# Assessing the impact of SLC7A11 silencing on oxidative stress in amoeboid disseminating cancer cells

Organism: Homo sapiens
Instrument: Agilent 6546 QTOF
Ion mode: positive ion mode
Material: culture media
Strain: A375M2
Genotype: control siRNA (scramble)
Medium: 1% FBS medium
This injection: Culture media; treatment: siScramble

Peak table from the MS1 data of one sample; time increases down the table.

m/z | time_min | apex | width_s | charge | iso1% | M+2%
108.080 | 9.57 | 6.2e3 | 10 | - | - | -
753.116 | 9.57 | 6.0e3 | 6 | - | - | -
267.063 | 9.57 | 5.7e3 | 8 | - | - | -
247.109 | 9.59 | 3.1e4 | 7 | 1 | 13 | -
139.085 | 9.59 | 2.3e4 | 6 | - | - | -
202.051 | 9.59 | 2.2e4 | 7 | - | - | -
199.106 | 9.59 | 2.1e4 | 7 | - | - | -
583.174 | 9.59 | 1.8e4 | 5 | - | - | -
555.218 | 9.59 | 1.5e4 | 5 | - | - | -
176.072 | 9.59 | 1.2e4 | 7 | - | - | -
128.069 | 9.59 | 1.1e4 | 10 | - | - | -
473.035 | 9.59 | 1.0e4 | 6 | - | - | -
587.146 | 9.59 | 1.0e4 | 4 | - | - | -
664.975 | 9.59 | 9.7e3 | 7 | - | - | -
153.064 | 9.59 | 9.5e3 | 8 | - | - | -
494.988 | 9.59 | 7.6e3 | 9 | - | - | -
763.109 | 9.59 | 7.3e3 | 4 | - | - | -
108.043 | 9.59 | 6.5e3 | 13 | - | - | -
144.079 | 9.59 | 6.4e3 | 6 | - | - | -
199.070 | 9.59 | 6.3e3 | 9 | - | - | -
475.028 | 9.59 | 6.0e3 | 12 | - | - | -
335.041 | 9.59 | 5.6e3 | 4 | - | - | -
558.182 | 9.60 | 3.5e4 | 12 | 1 | 32 | 11
313.051 | 9.60 | 1.3e4 | 7 | - | - | -
580.163 | 9.60 | 1.3e4 | 11 | 1 | 38 | -
510.993 | 9.60 | 1.2e4 | 6 | - | - | -
526.961 | 9.60 | 1.1e4 | 5 | - | - | -
333.137 | 9.60 | 1.0e4 | 4 | - | - | -
207.042 | 9.60 | 7.6e3 | 9 | - | - | -
686.956 | 9.60 | 6.2e3 | 7 | - | - | -
337.025 | 9.60 | 6.0e3 | 11 | - | - | -
359.054 | 9.60 | 5.9e3 | 6 | - | - | -
216.121 | 9.62 | 3.5e4 | 8 | 1 | 11 | -
340.256 | 9.62 | 2.2e4 | 6 | 1 | 21 | -
422.138 | 9.62 | 1.9e4 | 8 | 1 | 29 | 17
566.841 | 9.62 | 8.7e3 | 45 | - | - | -
197.088 | 9.62 | 8.7e3 | 13 | - | - | -
273.088 | 9.62 | 5.6e3 | 6 | - | - | -
611.481 | 9.64 | 2.0e4 | 4 | 1 | 41 | -
669.486 | 9.64 | 1.7e4 | 4 | 1 | 41 | -
170.116 | 9.64 | 1.6e4 | 7 | - | - | -
194.115 | 9.64 | 1.1e4 | 5 | - | - | -
633.462 | 9.64 | 8.2e3 | 5 | 1 | 36 | -
213.071 | 9.64 | 7.3e3 | 4 | - | - | -
317.234 | 9.64 | 6.4e3 | 4 | - | - | -
110.008 | 9.64 | 5.9e3 | 43 | - | - | -
277.077 | 9.64 | 5.5e3 | 4 | - | - | -
180.070 | 9.65 | 1.1e4 | 18 | - | - | -
147.054 | 9.65 | 8.1e3 | 4 | - | - | -
118.927 | 9.65 | 6.5e3 | 29 | - | - | -
266.136 | 9.67 | 2.1e4 | 7 | 1 | 24 | -
147.090 | 9.67 | 1.7e4 | 5 | - | - | -
218.888 | 9.67 | 9.7e3 | 25 | - | - | -
298.868 | 9.69 | 1.3e4 | 18 | - | - | -
451.211 | 9.69 | 1.2e4 | 8 | 1 | 27 | -
492.193 | 9.69 | 1.0e4 | 6 | 1 | 35 | -
450.807 | 9.69 | 8.6e3 | 23 | - | - | -
304.884 | 9.69 | 6.3e3 | 15 | - | - | -
196.035 | 9.72 | 1.8e4 | 6 | - | - | -
174.053 | 9.72 | 8.7e3 | 5 | - | - | -
247.073 | 9.72 | 8.7e3 | 9 | - | - | -
413.248 | 9.72 | 8.5e3 | 5 | - | - | -
245.057 | 9.72 | 8.4e3 | 10 | - | - | -
199.052 | 9.72 | 7.0e3 | 8 | - | - | -
513.104 | 9.74 | 2.5e4 | 10 | - | - | -
281.093 | 9.74 | 1.7e4 | 5 | 1 | 16 | -
187.095 | 9.74 | 1.5e4 | 7 | - | - | -
117.930 | 9.74 | 1.2e4 | 26 | - | - | -
594.361 | 9.74 | 1.1e4 | 5 | 2 | 57 | -
100.021 | 9.74 | 1.0e4 | 6 | - | - | -
146.026 | 9.74 | 1.0e4 | 7 | - | - | -
258.880 | 9.74 | 7.4e3 | 23 | - | - | -
303.074 | 9.74 | 7.2e3 | 6 | - | - | -
732.449 | 9.74 | 5.9e3 | 6 | - | - | -
739.941 | 9.74 | 5.6e3 | 5 | - | - | -
214.926 | 9.75 | 1.5e4 | 33 | - | - | -
476.303 | 9.75 | 1.2e4 | 5 | 1 | 29 | -
218.938 | 9.75 | 9.8e3 | 27 | - | - | -
109.942 | 9.75 | 7.9e3 | 25 | - | - | -
118.946 | 9.75 | 6.5e3 | 24 | - | - | -
739.803 | 9.75 | 5.5e3 | 7 | - | - | -
240.121 | 9.77 | 3.0e4 | 5 | 1 | 12 | -
136.930 | 9.77 | 6.8e3 | 27 | - | - | -
375.062 | 9.77 | 5.8e3 | 8 | - | - | -
198.939 | 9.79 | 1.7e4 | 32 | 1 | 21 | -
180.928 | 9.79 | 1.5e4 | 29 | - | - | -
196.915 | 9.79 | 1.1e4 | 18 | - | - | -
282.891 | 9.79 | 5.8e3 | 19 | - | - | -
555.218 | 9.79 | 5.6e3 | 5 | - | - | -
322.993 | 9.80 | 2.2e4 | 6 | 1 | 16 | -
316.976 | 9.80 | 1.6e4 | 6 | 1 | 22 | -
493.129 | 9.80 | 8.3e3 | 6 | - | - | -
169.074 | 9.82 | 1.6e4 | 6 | 1 | 19 | -
372.868 | 9.82 | 6.0e3 | 37 | - | - | -
236.898 | 9.84 | 3.6e4 | 23 | - | - | -
116.940 | 9.84 | 2.8e4 | 28 | - | - | -
215.124 | 9.84 | 2.0e4 | 9 | 1 | 19 | -
619.411 | 9.84 | 1.2e4 | 5 | 1 | 31 | -
246.933 | 9.84 | 8.3e3 | 24 | - | - | -
604.787 | 9.84 | 6.5e3 | 29 | - | - | -
102.942 | 9.84 | 6.2e3 | 27 | - | - | -
528.276 | 9.84 | 5.7e3 | 4 | - | - | -
428.825 | 9.85 | 1.9e4 | 30 | - | - | -
385.241 | 9.87 | 3.8e4 | 5 | 1 | 22 | -
239.965 | 9.87 | 8.3e3 | 31 | - | - | -
632.786 | 9.87 | 5.8e3 | 33 | - | - | -
102.925 | 9.89 | 3.1e4 | 28 | - | - | -
528.197 | 9.89 | 1.6e4 | 19 | - | - | -
300.214 | 9.89 | 1.4e4 | 5 | - | - | -
126.935 | 9.89 | 1.2e4 | 27 | - | - | -
495.237 | 9.89 | 1.1e4 | 7 | - | - | -
209.126 | 9.89 | 9.9e3 | 6 | - | - | -
434.842 | 9.90 | 1.2e4 | 25 | - | - | -
140.949 | 9.90 | 1.0e4 | 28 | - | - | -
343.126 | 9.90 | 5.8e3 | 5 | - | - | -
269.109 | 9.90 | 5.6e3 | 19 | - | - | -
413.248 | 9.92 | 1.6e4 | 5 | - | - | -
422.102 | 9.92 | 1.3e4 | 7 | - | - | -
239.123 | 9.92 | 1.3e4 | 6 | - | - | -
456.824 | 9.92 | 7.7e3 | 24 | - | - | -
309.128 | 9.92 | 7.2e3 | 16 | - | - | -
218.909 | 9.92 | 5.9e3 | 30 | - | - | -
281.093 | 9.94 | 2.7e4 | 5 | 1 | 18 | -
366.959 | 9.94 | 2.7e4 | 10 | 1 | 12 | -
199.052 | 9.94 | 1.5e4 | 6 | - | - | -
146.026 | 9.94 | 1.3e4 | 6 | - | - | -
100.021 | 9.94 | 1.2e4 | 6 | - | - | -
520.328 | 9.94 | 1.0e4 | 5 | - | - | -
535.085 | 9.94 | 1.0e4 | 10 | - | - | -
303.075 | 9.94 | 9.7e3 | 5 | - | - | -
334.220 | 9.94 | 9.3e3 | 7 | - | - | -
350.983 | 9.94 | 6.4e3 | 10 | - | - | -
445.116 | 9.94 | 6.0e3 | 9 | - | - | -
157.016 | 9.95 | 1.6e4 | 11 | - | - | -
245.057 | 9.95 | 1.5e4 | 10 | - | - | -
247.072 | 9.95 | 1.5e4 | 10 | - | - | -
388.942 | 9.95 | 1.3e4 | 9 | - | - | -
201.067 | 9.95 | 1.2e4 | 10 | - | - | -
169.016 | 9.95 | 1.0e4 | 12 | - | - | -
252.863 | 9.95 | 9.5e3 | 28 | - | - | -
114.127 | 9.95 | 9.4e3 | 4 | - | - | -
705.031 | 9.95 | 8.7e3 | 10 | 1 | 31 | -
529.070 | 9.95 | 8.0e3 | 11 | - | - | -
727.010 | 9.95 | 6.3e3 | 7 | - | - | -
327.076 | 9.95 | 5.9e3 | 7 | - | - | -
109.049 | 9.95 | 5.8e3 | 18 | - | - | -
321.060 | 9.97 | 3.2e4 | 11 | 1 | 19 | -
125.026 | 9.97 | 2.3e4 | 12 | - | - | -
382.925 | 9.97 | 2.2e4 | 12 | - | - | -
473.103 | 9.97 | 1.5e4 | 7 | 1 | 22 | -
420.172 | 9.97 | 8.0e3 | 5 | - | - | -
397.169 | 9.97 | 7.8e3 | 13 | - | - | -
321.073 | 9.99 | 6.5e3 | 10 | - | - | -
284.108 | 9.99 | 6.2e3 | 7 | - | - | -
202.031 | 9.99 | 6.0e3 | 5 | - | - | -
360.120 | 9.99 | 5.8e3 | 5 | - | - | -
160.041 | 10.00 | 4.1e4 | 6 | 1 | 10 | -
114.036 | 10.00 | 2.6e4 | 6 | - | - | -
130.085 | 10.00 | 2.4e4 | 5 | - | - | -
147.111 | 10.00 | 2.1e4 | 5 | - | - | -
322.174 | 10.00 | 2.1e4 | 6 | 1 | 27 | -
105.043 | 10.00 | 1.8e4 | 8 | - | - | -
509.214 | 10.00 | 1.5e4 | 6 | 1 | 30 | -
465.094 | 10.00 | 1.3e4 | 7 | 1 | 35 | 43
217.062 | 10.00 | 1.2e4 | 6 | - | - | -
204.133 | 10.00 | 1.1e4 | 6 | - | - | -
210.042 | 10.00 | 8.7e3 | 13 | - | - | -
203.080 | 10.00 | 8.2e3 | 6 | - | - | -
471.110 | 10.00 | 7.4e3 | 7 | - | - | -
220.041 | 10.00 | 6.8e3 | 6 | - | - | -
141.101 | 10.00 | 6.1e3 | 11 | - | - | -
519.156 | 10.00 | 5.9e3 | 6 | - | - | -
490.171 | 10.02 | 3.2e4 | 6 | 1 | 43 | 14
139.085 | 10.02 | 2.4e4 | 7 | - | - | -
202.051 | 10.02 | 1.9e4 | 6 | - | - | -
110.059 | 10.02 | 1.4e4 | 8 | - | - | -
443.113 | 10.02 | 1.3e4 | 7 | 1 | 22 | -
153.064 | 10.02 | 1.2e4 | 8 | - | - | -
393.973 | 10.02 | 1.1e4 | 7 | 1 | 21 | -
284.144 | 10.02 | 9.9e3 | 4 | - | - | -
763.109 | 10.02 | 8.6e3 | 5 | - | - | -
686.953 | 10.02 | 8.2e3 | 7 | - | - | -
522.252 | 10.02 | 6.6e3 | 5 | - | - | -
189.068 | 10.02 | 6.4e3 | 5 | - | - | -
396.889 | 10.02 | 6.4e3 | 10 | - | - | -
544.233 | 10.02 | 6.4e3 | 8 | - | - | -
495.017 | 10.02 | 6.4e3 | 7 | - | - | -
110.070 | 10.02 | 6.1e3 | 6 | - | - | -
153.101 | 10.02 | 6.1e3 | 5 | - | - | -
702.921 | 10.02 | 6.1e3 | 7 | - | - | -
227.100 | 10.04 | 3.9e4 | 7 | 1 | 12 | -
313.051 | 10.04 | 2.7e4 | 8 | 1 | 15 | -
247.109 | 10.04 | 2.5e4 | 7 | - | - | -
510.994 | 10.04 | 2.1e4 | 8 | 1 | 18 | -
593.163 | 10.04 | 1.8e4 | 6 | 1 | 31 | -
587.147 | 10.04 | 1.7e4 | 5 | 1 | 24 | -
615.146 | 10.04 | 1.6e4 | 6 | 1 | 26 | 59
359.032 | 10.04 | 1.6e4 | 16 | 1 | 30 | -
199.106 | 10.04 | 1.5e4 | 7 | - | - | -
609.128 | 10.04 | 1.4e4 | 6 | - | - | -
664.975 | 10.04 | 1.3e4 | 8 | 1 | 24 | -
889.240 | 10.04 | 1.2e4 | 5 | 1 | 45 | -
526.959 | 10.04 | 1.1e4 | 8 | - | - | -
218.011 | 10.04 | 1.1e4 | 12 | - | - | -
176.072 | 10.04 | 1.0e4 | 8 | - | - | -
207.042 | 10.04 | 9.7e3 | 8 | - | - | -
473.035 | 10.04 | 9.4e3 | 7 | 1 | 42 | -
532.976 | 10.04 | 9.4e3 | 8 | - | - | -
199.069 | 10.04 | 8.6e3 | 8 | - | - | -
905.208 | 10.04 | 6.8e3 | 5 | - | - | -
520.106 | 10.04 | 6.4e3 | 7 | - | - | -
495.027 | 10.04 | 5.9e3 | 6 | - | - | -
785.085 | 10.04 | 5.8e3 | 5 | - | - | -
174.021 | 10.04 | 5.7e3 | 12 | - | - | -
295.124 | 10.05 | 1.1e4 | 5 | - | - | -
267.118 | 10.05 | 9.6e3 | 9 | - | - | -
518.290 | 10.05 | 8.5e3 | 7 | - | - | -
335.041 | 10.05 | 7.9e3 | 7 | - | - | -
539.263 | 10.05 | 7.5e3 | 6 | - | - | -
732.494 | 10.05 | 6.0e3 | 4 | - | - | -
569.191 | 10.07 | 2.4e4 | 4 | - | - | -
591.172 | 10.07 | 1.5e4 | 5 | - | - | -
447.138 | 10.07 | 1.2e4 | 8 | - | - | -
1147.459 | 10.07 | 1.1e4 | 5 | 2 | 85 | -
745.154 | 10.07 | 1.1e4 | 4 | - | - | -
564.354 | 10.07 | 7.4e3 | 4 | - | - | -
654.128 | 10.07 | 6.3e3 | 6 | - | - | -
1136.468 | 10.07 | 5.6e3 | 5 | - | - | -
632.146 | 10.09 | 2.0e4 | 7 | 1 | 29 | 16
597.189 | 10.09 | 1.9e4 | 4 | - | - | -
869.296 | 10.09 | 1.6e4 | 4 | - | - | -
409.178 | 10.09 | 1.1e4 | 7 | - | - | -
585.284 | 10.09 | 7.0e3 | 4 | - | - | -
453.340 | 10.09 | 6.7e3 | 5 | - | - | -
879.350 | 10.10 | 3.2e4 | 7 | 2 | 84 | -
647.019 | 10.10 | 2.3e4 | 7 | - | - | -
425.156 | 10.10 | 1.7e4 | 8 | 1 | 28 | -
890.342 | 10.10 | 1.6e4 | 6 | 2 | 70 | -
477.066 | 10.10 | 9.7e3 | 6 | - | - | -
898.324 | 10.10 | 9.6e3 | 4 | 2 | 80 | -
144.091 | 10.10 | 9.5e3 | 6 | - | - | -
690.980 | 10.10 | 9.4e3 | 7 | - | - | -
124.074 | 10.10 | 8.5e3 | 9 | - | - | -
211.567 | 10.10 | 7.5e3 | 7 | - | - | -
211.443 | 10.10 | 7.3e3 | 9 | - | - | -
752.273 | 10.10 | 7.1e3 | 4 | - | - | -
425.052 | 10.10 | 5.9e3 | 4 | - | - | -
211.552 | 10.10 | 5.9e3 | 9 | - | - | -
901.330 | 10.10 | 5.9e3 | 4 | 2 | 71 | -
749.177 | 10.12 | 3.7e4 | 6 | 1 | 33 | -
183.111 | 10.12 | 3.7e4 | 8 | 1 | 10 | -
155.088 | 10.12 | 3.6e4 | 8 | - | - | -
126.061 | 10.12 | 3.5e4 | 10 | - | - | -
493.037 | 10.12 | 3.4e4 | 7 | 1 | 23 | -
317.085 | 10.12 | 2.9e4 | 5 | - | - | -
224.027 | 10.12 | 2.8e4 | 5 | - | - | -
857.355 | 10.12 | 2.6e4 | 5 | 1 | 46 | -
138.090 | 10.12 | 2.3e4 | 7 | - | - | -
813.378 | 10.12 | 2.1e4 | 4 | 1 | 61 | 35
868.359 | 10.12 | 2.1e4 | 7 | 2 | 99 | -
176.065 | 10.12 | 1.9e4 | 5 | - | - | -
502.150 | 10.12 | 1.8e4 | 5 | - | - | -
771.158 | 10.12 | 1.8e4 | 6 | 1 | 34 | -
242.915 | 10.12 | 1.7e4 | 19 | - | - | -
668.999 | 10.12 | 1.7e4 | 6 | 1 | 24 | -
499.053 | 10.12 | 1.6e4 | 5 | - | - | -
341.099 | 10.12 | 1.6e4 | 8 | - | - | -
515.020 | 10.12 | 1.5e4 | 7 | - | - | -
1129.458 | 10.12 | 1.4e4 | 4 | 1 | 49 | -
474.151 | 10.12 | 1.3e4 | 6 | - | - | -
887.334 | 10.12 | 1.3e4 | 7 | 2 | 92 | -
521.036 | 10.12 | 1.3e4 | 5 | - | - | -
765.143 | 10.12 | 1.2e4 | 5 | - | - | -
239.137 | 10.12 | 1.2e4 | 8 | - | - | -
793.142 | 10.12 | 1.1e4 | 4 | - | - | -
281.078 | 10.12 | 1.1e4 | 6 | - | - | -
1049.280 | 10.12 | 1.1e4 | 4 | - | - | -
211.421 | 10.12 | 1.1e4 | 7 | - | - | -
941.105 | 10.12 | 9.9e3 | 5 | 1 | 36 | -
712.964 | 10.12 | 9.8e3 | 4 | - | - | -
1071.261 | 10.12 | 9.5e3 | 4 | - | - | -
211.457 | 10.12 | 9.3e3 | 6 | - | - | -
457.070 | 10.12 | 9.2e3 | 7 | - | - | -
711.219 | 10.12 | 8.9e3 | 4 | - | - | -
758.284 | 10.12 | 8.7e3 | 4 | - | - | -
110.095 | 10.12 | 8.7e3 | 6 | - | - | -
755.191 | 10.12 | 8.7e3 | 4 | - | - | -
799.159 | 10.12 | 8.6e3 | 4 | - | - | -
1113.480 | 10.12 | 8.5e3 | 4 | - | - | -
730.291 | 10.12 | 8.2e3 | 5 | - | - | -
774.254 | 10.12 | 8.0e3 | 5 | - | - | -
996.428 | 10.12 | 7.6e3 | 4 | 2 | 107 | -
1021.281 | 10.12 | 7.3e3 | 4 | - | - | -
211.604 | 10.12 | 6.7e3 | 6 | - | - | -
845.319 | 10.12 | 6.4e3 | 4 | - | - | -
290.194 | 10.12 | 6.2e3 | 8 | - | - | -
211.512 | 10.12 | 6.2e3 | 5 | - | - | -
555.226 | 10.12 | 6.1e3 | 5 | - | - | -
947.120 | 10.12 | 6.1e3 | 4 | - | - | -
211.675 | 10.12 | 6.0e3 | 4 | - | - | -
211.656 | 10.12 | 5.9e3 | 6 | - | - | -
455.079 | 10.14 | 2.1e4 | 7 | - | - | -
169.104 | 10.14 | 1.2e4 | 8 | - | - | -
193.132 | 10.14 | 1.0e4 | 7 | - | - | -
444.083 | 10.14 | 6.3e3 | 6 | - | - | -
184.095 | 10.14 | 6.1e3 | 5 | - | - | -
190.179 | 10.15 | 1.8e4 | 5 | - | - | -
142.158 | 10.15 | 9.1e3 | 5 | - | - | -
513.104 | 10.17 | 3.9e4 | 12 | - | - | -
814.828 | 10.17 | 1.6e4 | 6 | 2 | 83 | -
490.171 | 10.17 | 1.5e4 | 5 | - | - | -
274.105 | 10.17 | 1.5e4 | 6 | - | - | -
803.839 | 10.17 | 1.3e4 | 5 | 2 | 84 | -
773.062 | 10.17 | 1.1e4 | 11 | 1 | 49 | -
822.811 | 10.17 | 8.4e3 | 5 | 2 | 81 | -
986.974 | 10.17 | 8.1e3 | 11 | 1 | 48 | -
515.101 | 10.17 | 6.3e3 | 5 | - | - | -
825.818 | 10.17 | 6.2e3 | 6 | 2 | 80 | -
1149.241 | 10.17 | 5.5e3 | 5 | - | - | -
203.080 | 10.19 | 3.5e4 | 6 | 1 | 12 | -
122.026 | 10.19 | 3.5e4 | 6 | - | - | -
298.050 | 10.19 | 3.2e4 | 5 | - | - | -
427.091 | 10.19 | 3.2e4 | 5 | - | - | -
789.033 | 10.19 | 3.1e4 | 9 | 1 | 37 | 21
220.041 | 10.19 | 2.8e4 | 5 | - | - | -
613.073 | 10.19 | 2.8e4 | 9 | 1 | 31 | 13
151.982 | 10.19 | 2.7e4 | 6 | - | - | -
177.031 | 10.19 | 2.5e4 | 6 | - | - | -
295.072 | 10.19 | 1.8e4 | 7 | - | - | -
783.168 | 10.19 | 1.6e4 | 6 | 1 | 43 | 27
619.087 | 10.19 | 1.5e4 | 10 | - | - | -
116.069 | 10.19 | 1.5e4 | 8 | - | - | -
533.213 | 10.19 | 1.5e4 | 10 | 1 | 32 | -
202.030 | 10.19 | 1.3e4 | 7 | - | - | -
454.037 | 10.19 | 1.2e4 | 6 | - | - | -
811.013 | 10.19 | 1.1e4 | 10 | 1 | 43 | -
185.069 | 10.19 | 9.5e3 | 7 | - | - | -
964.995 | 10.19 | 9.4e3 | 10 | 1 | 38 | -
142.031 | 10.19 | 8.8e3 | 6 | - | - | -
200.036 | 10.19 | 8.4e3 | 5 | - | - | -
815.828 | 10.19 | 8.0e3 | 4 | - | - | -
457.081 | 10.19 | 8.0e3 | 12 | - | - | -
426.127 | 10.19 | 7.7e3 | 5 | - | - | -
199.052 | 10.19 | 6.5e3 | 6 | - | - | -
826.981 | 10.19 | 6.5e3 | 11 | 1 | 52 | -
245.056 | 10.19 | 6.5e3 | 9 | - | - | -
257.057 | 10.19 | 6.2e3 | 6 | - | - | -
529.069 | 10.19 | 6.2e3 | 10 | - | - | -
473.112 | 10.19 | 6.1e3 | 4 | - | - | -
247.072 | 10.19 | 6.0e3 | 10 | - | - | -
438.071 | 10.19 | 5.8e3 | 7 | - | - | -
406.276 | 10.19 | 5.7e3 | 4 | - | - | -
210.108 | 10.20 | 3.0e4 | 9 | - | - | -
176.069 | 10.20 | 2.8e4 | 5 | - | - | -
180.061 | 10.20 | 2.2e4 | 5 | - | - | -
189.067 | 10.20 | 1.9e4 | 5 | - | - | -
602.153 | 10.20 | 1.4e4 | 5 | 1 | 49 | -
120.080 | 10.20 | 1.3e4 | 9 | - | - | -
795.048 | 10.20 | 1.1e4 | 10 | - | - | -
243.025 | 10.20 | 1.1e4 | 6 | - | - | -
289.097 | 10.20 | 8.5e3 | 7 | - | - | -
179.047 | 10.20 | 7.6e3 | 6 | - | - | -
337.050 | 10.20 | 6.4e3 | 11 | - | - | -
583.289 | 10.20 | 5.9e3 | 6 | - | - | -
162.090 | 10.22 | 1.3e4 | 5 | - | - | -
608.378 | 10.22 | 6.6e3 | 4 | - | - | -
144.064 | 10.24 | 7.2e3 | 15 | - | - | -
817.028 | 10.24 | 6.8e3 | 10 | - | - | -
949.023 | 10.24 | 5.9e3 | 9 | - | - | -
869.212 | 10.25 | 1.3e4 | 6 | 1 | 40 | -
100.074 | 10.25 | 7.3e3 | 8 | - | - | -
372.150 | 10.25 | 7.3e3 | 7 | - | - | -
137.069 | 10.25 | 6.2e3 | 10 | - | - | -
211.694 | 10.25 | 6.0e3 | 5 | - | - | -
535.259 | 10.27 | 4.0e4 | 5 | 1 | 39 | 18
807.373 | 10.27 | 3.7e4 | 5 | 1 | 43 | 14
749.175 | 10.27 | 2.5e4 | 5 | 1 | 35 | -
829.355 | 10.27 | 2.4e4 | 5 | 1 | 40 | -
851.337 | 10.27 | 2.1e4 | 5 | - | - | -
573.216 | 10.27 | 2.1e4 | 6 | 1 | 31 | -
325.122 | 10.27 | 2.0e4 | 7 | 1 | 29 | -
141.064 | 10.27 | 2.0e4 | 6 | - | - | -
114.054 | 10.27 | 2.0e4 | 6 | - | - | -
110.974 | 10.27 | 1.9e4 | 7 | - | - | -
211.386 | 10.27 | 1.5e4 | 6 | - | - | -
341.099 | 10.27 | 1.4e4 | 7 | - | - | -
317.085 | 10.27 | 1.4e4 | 5 | - | - | -
765.143 | 10.27 | 1.2e4 | 5 | - | - | -
771.159 | 10.27 | 1.1e4 | 6 | 1 | 45 | -
211.420 | 10.27 | 1.0e4 | 6 | - | - | -
215.137 | 10.27 | 1.0e4 | 6 | - | - | -
813.377 | 10.27 | 9.8e3 | 5 | - | - | -
100.038 | 10.27 | 8.7e3 | 7 | - | - | -
1021.284 | 10.27 | 7.8e3 | 4 | - | - | -
211.438 | 10.27 | 7.6e3 | 5 | - | - | -
102.054 | 10.27 | 7.3e3 | 7 | - | - | -
141.137 | 10.27 | 7.2e3 | 6 | - | - | -
711.218 | 10.27 | 7.2e3 | 5 | 1 | 45 | -
211.638 | 10.27 | 6.5e3 | 4 | - | - | -
184.095 | 10.27 | 6.3e3 | 5 | - | - | -
